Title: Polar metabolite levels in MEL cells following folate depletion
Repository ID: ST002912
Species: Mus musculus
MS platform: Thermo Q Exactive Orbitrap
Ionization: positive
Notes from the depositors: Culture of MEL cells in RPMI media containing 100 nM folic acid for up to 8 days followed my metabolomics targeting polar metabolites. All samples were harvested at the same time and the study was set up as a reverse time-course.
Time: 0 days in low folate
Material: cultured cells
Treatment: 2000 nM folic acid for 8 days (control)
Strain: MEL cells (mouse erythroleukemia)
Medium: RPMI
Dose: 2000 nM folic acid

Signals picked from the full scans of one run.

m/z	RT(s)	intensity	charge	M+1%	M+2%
380.112	503	1.8e5	1	11	-
279.118	504	2.7e5	1	4	-
230.027	504	1.9e5	-	-	-
247.129	504	1.3e5	-	-	-
406.132	504	1.1e5	-	-	-
289.248	504	1.1e5	-	-	-
425.170	504	9.1e4	-	-	-
384.150	504	8.4e4	-	-	-
168.077	504	8.1e4	-	-	-
286.212	504	6.6e4	-	-	-
174.076	504	6.3e4	-	-	-
172.097	504	6.2e4	-	-	-
112.112	504	5.9e4	-	-	-
402.094	506	8.1e4	-	-	-
203.103	507	4.6e5	-	-	-
269.027	507	7.7e4	-	-	-
285.013	508	1.3e5	-	-	-
372.238	508	1.3e5	-	-	-
515.091	508	6.0e4	-	-	-
574.094	509	6.4e5	1	20	-
173.021	509	5.0e5	-	-	-
213.016	509	3.9e5	-	-	-
291.021	509	2.3e5	-	-	-
351.031	509	1.9e5	-	-	-
98.984	509	1.9e5	-	-	-
230.042	509	1.3e5	-	-	-
250.051	509	1.2e5	-	-	-
273.054	509	1.0e5	-	-	-
164.995	509	9.7e4	-	-	-
150.112	509	9.5e4	-	-	-
374.156	509	8.9e4	-	-	-
198.112	509	8.6e4	-	-	-
178.123	509	7.9e4	-	-	-
248.149	509	7.4e4	-	-	-
221.113	509	7.4e4	-	-	-
143.004	509	6.5e4	-	-	-
373.013	509	6.3e4	-	-	-
325.035	509	6.1e4	-	-	-
347.017	509	5.8e4	-	-	-
441.154	509	5.5e4	-	-	-
284.197	511	7.5e5	1	14	-
163.054	511	4.4e5	-	-	-
106.086	511	3.8e5	-	-	-
339.264	511	2.5e5	1	21	-
345.188	511	2.4e5	-	-	-
226.180	511	2.3e5	-	-	-
260.160	511	2.3e5	-	-	-
141.006	511	1.6e5	-	-	-
348.140	511	1.3e5	-	-	-
298.097	511	1.2e5	-	-	-
90.055	511	1.2e5	-	-	-
343.161	511	8.1e4	-	-	-
358.233	511	7.8e4	-	-	-
185.056	511	7.3e4	-	-	-
332.279	511	6.1e4	-	-	-
227.103	511	6.1e4	-	-	-
269.211	511	5.8e4	-	-	-
787.603	511	5.7e4	-	-	-
332.075	511	5.4e4	-	-	-
364.135	513	1.7e5	-	-	-
352.117	513	8.5e4	-	-	-
429.208	513	7.7e4	1	13	-
419.213	513	5.2e4	-	-	-
174.087	514	3.9e5	-	-	-
194.085	514	3.7e5	-	-	-
257.153	514	2.8e5	-	-	-
137.046	514	2.5e5	-	-	-
147.076	514	2.3e5	-	-	-
375.198	514	1.7e5	1	9	-
267.072	514	1.7e5	-	-	-
139.050	514	1.7e5	-	-	-
330.129	514	1.2e5	-	-	-
252.118	514	1.1e5	-	-	-
375.187	514	9.9e4	-	-	-
241.059	514	8.7e4	-	-	-
362.119	514	8.4e4	-	-	-
245.233	514	8.4e4	-	-	-
244.118	514	7.6e4	-	-	-
295.113	514	6.2e4	-	-	-
312.130	514	5.7e4	-	-	-
228.123	514	5.7e4	-	-	-
128.071	514	5.7e4	-	-	-
258.073	514	5.4e4	-	-	-
327.130	515	4.4e5	1	19	-
285.083	515	2.2e5	-	-	-
395.159	515	2.0e5	-	-	-
405.198	515	1.8e5	1	8	-
289.048	515	8.0e4	-	-	-
330.140	515	7.3e4	-	-	-
260.171	516	3.8e5	-	-	-
401.214	516	3.0e5	1	22	-
286.076	516	2.6e5	-	-	-
350.101	516	2.6e5	1	13	-
246.073	516	1.8e5	-	-	-
207.061	516	1.8e5	-	-	-
257.048	516	1.7e5	-	-	-
190.071	516	1.7e5	-	-	-
222.998	516	1.6e5	-	-	-
235.092	516	1.6e5	-	-	-
218.042	516	1.2e5	-	-	-
